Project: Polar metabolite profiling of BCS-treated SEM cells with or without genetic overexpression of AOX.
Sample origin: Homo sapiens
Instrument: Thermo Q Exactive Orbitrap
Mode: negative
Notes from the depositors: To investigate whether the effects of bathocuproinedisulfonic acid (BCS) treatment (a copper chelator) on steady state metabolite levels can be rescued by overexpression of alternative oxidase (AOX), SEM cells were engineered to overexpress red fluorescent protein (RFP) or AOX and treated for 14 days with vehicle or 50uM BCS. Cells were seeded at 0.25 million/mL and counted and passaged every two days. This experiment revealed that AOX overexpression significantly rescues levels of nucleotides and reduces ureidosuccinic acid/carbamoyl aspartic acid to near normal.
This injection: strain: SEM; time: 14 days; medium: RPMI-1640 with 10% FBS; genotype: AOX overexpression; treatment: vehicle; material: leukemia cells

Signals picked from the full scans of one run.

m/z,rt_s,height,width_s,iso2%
91.022,39,2.1e6,25,-
91.022,44,1.8e6,4,-
91.022,47,2.0e6,4,-
91.022,50,1.8e6,4,-
91.022,63,2.2e6,16,-
94.981,63,1.9e6,40,-
94.981,88,2.0e6,12,-
91.022,92,2.0e6,27,-
484.305,104,1.4e6,7,4
885.556,105,8.9e6,7,30
883.540,105,1.4e6,7,-
325.184,106,3.5e7,7,4
339.200,106,7.6e6,6,4
788.550,106,7.1e6,9,13
654.304,106,4.8e6,6,4
311.169,107,4.6e7,7,4
312.291,107,3.2e6,6,-
284.259,107,2.9e6,7,-
297.153,108,2.4e7,8,4
283.264,108,8.3e6,8,8
766.545,108,2.0e6,12,-
750.550,108,1.3e6,15,-
255.233,110,1.2e7,10,-
350.975,110,2.3e7,9,8
227.021,110,6.2e6,9,-
228.014,110,2.8e6,9,-
379.007,112,3.0e8,9,8
422.996,112,2.8e8,9,8
333.014,112,3.9e7,9,10
306.985,112,2.6e7,9,9
347.035,112,4.5e6,9,6
364.987,112,4.0e6,10,-
454.968,112,3.9e6,10,15
336.327,112,1.7e6,9,-
226.018,112,6.5e7,9,-
153.997,112,3.8e7,10,4
242.013,112,1.9e7,9,4
847.007,112,1.4e7,7,24
152.989,112,5.9e6,10,5
332.006,112,3.5e6,9,-
349.009,112,2.8e6,8,-
820.575,112,2.8e6,18,-
180.013,112,2.0e6,9,-
169.992,112,1.9e6,13,-
260.992,112,1.4e6,9,-
374.245,113,4.6e6,8,-
408.981,113,2.5e6,8,-
274.003,113,1.4e6,8,-
293.176,115,4.2e6,9,-
199.170,115,1.5e6,12,-
309.171,116,1.4e6,7,-
547.962,117,8.6e6,10,41
171.139,121,3.1e6,10,-
91.022,121,2.2e6,27,-
157.123,122,1.2e7,7,-
192.049,125,9.0e6,7,4
333.092,125,6.3e6,7,4
165.041,125,2.7e6,9,9
289.102,125,2.0e6,7,-
143.108,127,5.0e6,10,-
242.176,132,3.3e7,6,1
457.053,134,1.8e6,6,8
129.092,134,4.8e6,6,-
153.023,136,1.8e6,7,5
94.981,137,2.2e6,60,-
228.160,138,3.7e6,4,-
155.986,140,2.3e7,7,32
115.076,140,7.8e6,6,-
125.988,140,4.9e6,6,-
199.976,140,4.2e6,6,34
129.056,140,4.1e6,6,-
161.036,140,2.8e6,7,-
141.983,140,2.2e6,6,28
236.002,140,1.4e6,4,4
135.056,142,2.9e6,6,-
91.022,148,2.6e6,8,-
91.022,155,2.4e6,8,-
94.980,157,2.1e6,11,-
170.001,158,3.3e6,6,-
161.989,158,1.4e6,26,-
91.022,160,2.7e6,8,-
171.999,166,2.6e6,15,-
170.001,167,7.5e6,12,-
94.980,170,2.2e6,14,-
120.999,175,9.1e6,84,-
161.989,175,1.8e6,63,-
178.992,176,7.4e7,82,-
193.008,176,1.1e7,125,-
149.997,178,3.6e6,82,-
94.980,178,2.3e6,21,-
150.002,178,1.4e6,85,-
148.994,179,4.5e7,84,-
222.982,179,2.2e7,57,-
446.971,179,1.9e7,49,7
164.989,179,7.2e6,93,-
180.988,179,3.4e6,81,-
147.020,179,2.8e6,84,-
150.990,179,1.9e6,82,-
121.029,179,1.8e6,29,-
136.994,181,1.3e6,87,-
91.022,184,2.4e6,9,-
126.968,194,1.7e6,8,-
381.970,196,2.7e6,24,-
122.991,197,2.1e6,7,-
126.968,199,3.0e6,4,-
124.991,199,1.9e6,15,-
319.969,200,2.2e6,13,10
411.963,200,1.4e6,16,-
410.960,202,8.8e6,16,-
91.022,202,2.2e6,43,-
157.123,202,1.4e6,44,-
460.904,203,3.5e6,34,-
126.968,208,6.0e6,10,-
94.981,208,2.4e6,40,-
365.975,209,3.8e6,32,-
126.968,212,7.1e6,4,-
124.994,212,3.3e6,13,-
427.940,214,2.9e7,38,-
428.933,214,2.1e7,35,-
854.888,214,1.3e6,21,-
123.009,218,1.9e6,57,-
292.964,219,7.7e6,48,-
426.937,220,1.8e8,40,-
184.961,220,6.2e7,62,-
458.909,220,2.1e7,37,-
126.968,220,8.6e6,47,-
338.958,220,5.1e6,35,13
170.958,220,1.7e6,53,-
152.971,220,1.5e6,37,-
129.019,221,4.8e6,12,-
122.991,223,1.4e7,15,-
228.951,223,9.8e6,47,-
382.947,223,2.2e6,42,-
135.986,223,2.1e6,18,-
154.963,224,2.1e7,63,-
291.957,224,1.7e6,49,-
230.947,224,1.6e6,25,-
395.178,228,1.3e6,3,-
258.004,231,1.6e6,9,-
186.957,231,5.9e6,57,-
394.763,231,1.8e6,13,-
155.966,231,1.6e6,48,-
106.995,231,1.4e6,6,-
822.913,233,3.7e6,56,-
156.959,233,2.2e6,62,-
257.874,233,1.7e6,9,-
823.916,234,1.5e6,38,-
395.008,235,2.7e6,15,-
142.963,236,4.0e6,66,-
289.953,236,2.2e6,44,-
395.020,237,4.1e6,14,-
106.996,237,1.9e6,10,-
394.923,240,4.3e6,9,-
87.996,240,1.4e6,12,-
258.090,242,3.5e6,3,-
87.885,243,5.6e6,18,-
94.996,243,1.8e6,19,-
174.984,245,6.0e6,21,-
94.980,245,1.3e6,9,-
110.991,246,2.5e7,26,-
395.000,246,3.1e6,22,-
235.977,246,1.5e6,8,-
258.098,247,1.4e6,11,-
257.992,247,7.4e6,10,-
122.991,249,2.7e7,6,-
260.969,249,1.4e6,7,-
352.981,249,1.4e6,12,-
258.004,250,2.9e6,13,-
259.970,252,2.2e6,23,-
306.967,252,2.0e6,6,-
262.987,253,1.6e6,16,-
234.985,253,2.6e6,4,-
824.910,253,1.5e6,13,-
395.008,254,4.2e6,13,-
106.996,255,2.7e6,12,-
138.991,255,1.9e6,16,-
257.970,256,1.1e7,26,-
87.996,256,2.6e6,16,-
228.997,256,1.4e6,19,-
173.006,256,1.4e6,18,-
212.017,256,1.3e6,23,-
153.988,258,2.0e6,18,-
262.984,259,1.9e6,12,-
153.992,259,1.2e7,48,-
258.096,259,3.6e6,7,-
394.753,259,3.4e6,4,-
124.987,259,2.5e6,76,-
122.991,261,3.6e7,15,-
168.984,261,9.3e6,110,-
154.985,261,8.9e6,108,-
87.996,261,2.7e6,6,-
189.992,261,1.6e6,41,-
152.984,261,1.5e6,6,-
188.984,261,1.3e6,16,-
140.990,262,1.5e6,22,-
243.986,262,1.5e6,28,-
262.988,263,2.1e6,7,-
106.996,264,2.7e6,7,-
352.981,264,1.4e6,13,-
395.179,266,3.0e6,4,-
94.996,266,2.9e6,26,-
306.967,266,2.7e6,13,-
139.985,266,2.6e6,42,-
111.994,266,2.0e6,72,-
795.941,266,1.8e6,6,-
184.023,266,1.6e6,23,-
812.923,266,1.4e6,18,-
395.008,268,5.7e6,9,-
152.989,268,1.7e8,111,-
124.994,268,7.2e6,114,-
198.002,268,2.7e6,25,-
202.987,268,1.9e6,16,-
212.018,268,1.5e6,6,-
278.983,268,1.4e6,9,-
167.005,268,1.4e6,12,-
398.966,269,3.7e6,23,-
258.019,269,2.1e6,4,-
134.007,269,2.6e6,37,-
151.994,269,1.4e6,16,-
335.016,271,1.6e6,25,-
241.974,271,1.4e6,4,-
235.977,272,1.4e6,23,-
394.923,272,5.5e6,6,-
138.002,272,2.4e6,44,-
258.100,273,1.8e6,6,-
122.991,274,3.7e7,47,-
110.991,274,3.1e7,29,-
257.873,274,5.1e6,11,-
394.987,274,4.5e6,6,-
164.018,274,1.6e6,6,-
258.004,275,3.9e6,19,-
257.992,275,1.0e7,20,-
107.991,275,5.8e6,111,-
257.963,275,5.6e6,6,-
230.981,275,5.4e6,9,-
87.996,275,3.4e6,7,-
168.045,275,1.7e6,16,-
395.174,276,3.5e6,3,-
138.991,277,2.0e6,16,-
352.981,277,1.4e6,6,-
138.968,278,2.0e6,50,-
262.987,279,1.9e6,9,-
215.995,280,4.6e6,99,-
112.987,280,1.9e6,28,-
395.188,281,1.5e6,6,-
87.885,281,1.3e7,42,-
262.984,281,2.4e6,8,-
123.986,281,2.0e6,67,-
188.984,281,1.5e6,9,-
154.993,281,1.5e6,6,-
207.982,281,1.3e6,12,-
258.089,283,5.3e6,7,-
395.170,283,4.0e6,5,-
167.005,283,1.7e6,12,-
174.984,284,9.6e6,85,-
258.096,284,3.4e6,3,-
202.987,284,1.9e6,7,-
257.937,284,1.7e6,11,-
214.995,284,1.4e6,12,-
196.979,286,1.6e7,98,-
199.982,286,7.5e6,94,-
203.995,286,5.8e6,97,-
135.986,286,4.3e6,63,-
205.974,286,2.0e6,34,-
184.023,286,1.9e6,7,-
352.981,286,1.8e6,37,-
88.106,286,1.7e6,23,-
233.977,287,1.3e6,6,-
94.996,288,2.9e6,7,-
212.984,288,2.5e6,51,-
232.993,288,2.4e6,12,-
395.187,290,1.9e6,4,-
257.981,290,2.1e9,99,-
229.986,290,2.0e8,97,-
275.979,290,4.3e7,98,-
200.018,290,1.9e7,94,-
351.979,290,1.2e7,95,-
242.982,290,1.2e7,97,-
172.023,290,7.6e6,97,-
258.977,290,5.9e6,13,-
335.016,290,2.0e6,10,-
307.022,291,1.6e6,57,-
110.991,291,3.0e7,18,-
304.977,291,5.5e6,86,-
185.969,291,4.3e6,97,-
201.002,291,2.7e6,61,-
228.997,291,1.8e6,9,-
212.017,291,1.7e6,12,-
154.996,291,1.6e6,29,-
258.984,292,2.9e8,99,-
395.020,292,8.0e6,9,-
260.987,293,2.3e7,95,-
261.980,293,1.9e7,100,-
229.959,293,5.8e6,97,-
135.986,293,4.5e6,45,-
226.008,293,4.3e6,52,-
262.988,293,2.5e6,38,-
139.023,293,1.9e6,41,-
188.984,293,1.5e6,18,-
214.987,294,2.0e6,13,-
88.107,294,1.8e6,23,-
394.896,295,3.4e6,5,-
197.987,296,1.6e8,99,-
169.992,296,1.5e8,102,-
257.865,296,3.3e6,7,-
108.003,296,1.4e6,20,-
259.977,297,1.9e8,101,-
216.979,297,5.5e6,89,-
243.987,297,1.8e6,19,-
206.990,297,1.7e6,10,-
335.016,298,1.6e6,20,-
87.885,299,1.5e7,9,-
87.883,299,4.6e6,48,-
94.996,299,2.8e6,10,-
791.017,299,2.5e6,9,-
173.007,299,1.8e6,15,-
140.990,299,1.5e6,7,-
138.986,300,2.9e8,72,-
230.981,300,6.4e6,10,-
235.977,300,1.7e6,9,-
152.985,300,1.6e6,12,-
78.905,300,1.4e6,76,-
394.896,301,3.7e6,5,-
230.990,302,2.6e7,92,-
232.974,302,1.8e7,93,-
352.970,302,7.8e6,86,-
123.994,302,3.3e6,59,-
200.013,302,1.8e6,53,-
153.989,302,1.8e6,15,-
152.984,302,1.8e6,18,-
202.987,302,1.6e6,6,-
151.994,302,1.5e6,9,-
176.984,302,1.4e6,7,-
273.976,303,4.1e7,97,-
398.961,303,4.8e6,6,-
259.984,303,2.4e8,98,-
303.974,303,3.5e7,97,-
205.987,303,1.5e7,99,-
257.967,303,1.5e7,91,-
227.005,303,1.3e7,88,-
199.010,303,1.2e7,98,-
170.995,303,1.0e7,98,-
87.996,303,4.6e6,13,-
256.973,303,3.9e6,65,-
139.985,303,2.9e6,51,-
258.018,304,2.1e6,6,-
350.975,305,7.5e7,101,-
257.970,305,1.2e7,16,-
275.972,305,4.5e6,80,-
155.992,306,7.9e6,79,-
258.000,306,6.0e6,7,-
257.868,306,4.1e6,4,-
394.751,306,3.8e6,4,-
94.996,306,3.7e6,32,-
301.011,306,2.6e6,30,-
174.099,306,1.4e6,9,-
177.979,307,2.8e6,63,-
214.987,307,2.3e6,35,-
257.953,309,7.3e6,45,-
258.010,309,6.2e6,37,-
395.174,309,4.6e6,3,-
258.977,309,4.6e6,9,-
138.988,309,3.0e6,6,-
174.002,309,2.3e6,41,-
88.106,309,2.0e6,10,-
140.990,309,1.3e6,6,-
139.989,310,2.1e7,97,-
87.885,310,1.7e7,7,-
198.990,310,1.3e7,98,-
398.958,310,5.5e6,44,-
87.883,310,4.7e6,10,-
228.978,310,4.1e6,33,-
394.762,310,4.0e6,4,-
205.974,310,2.5e6,6,-
184.961,310,1.9e6,26,-
108.003,310,1.8e6,6,-
152.985,310,1.7e6,6,-
202.987,310,1.7e6,13,-
207.982,310,1.6e6,12,-
112.987,310,1.4e6,6,-
260.980,312,2.4e7,95,-
217.986,312,6.6e6,95,-
232.985,312,2.5e6,4,-
154.996,312,2.3e6,18,-
173.007,312,1.4e6,6,-
257.959,313,7.4e6,34,-
306.949,313,1.8e6,97,-
260.992,313,2.8e7,87,-
231.990,313,2.0e7,97,-
140.982,313,1.5e7,95,-
794.939,313,9.1e6,67,-
171.015,313,3.8e6,95,-
201.992,313,3.8e6,91,-
138.991,313,2.5e6,31,-
106.996,313,2.1e6,4,-
206.990,313,1.5e6,10,-
257.945,314,2.7e6,89,-
261.204,314,2.3e6,98,-
234.969,315,1.9e6,12,-
188.984,315,1.7e6,15,-
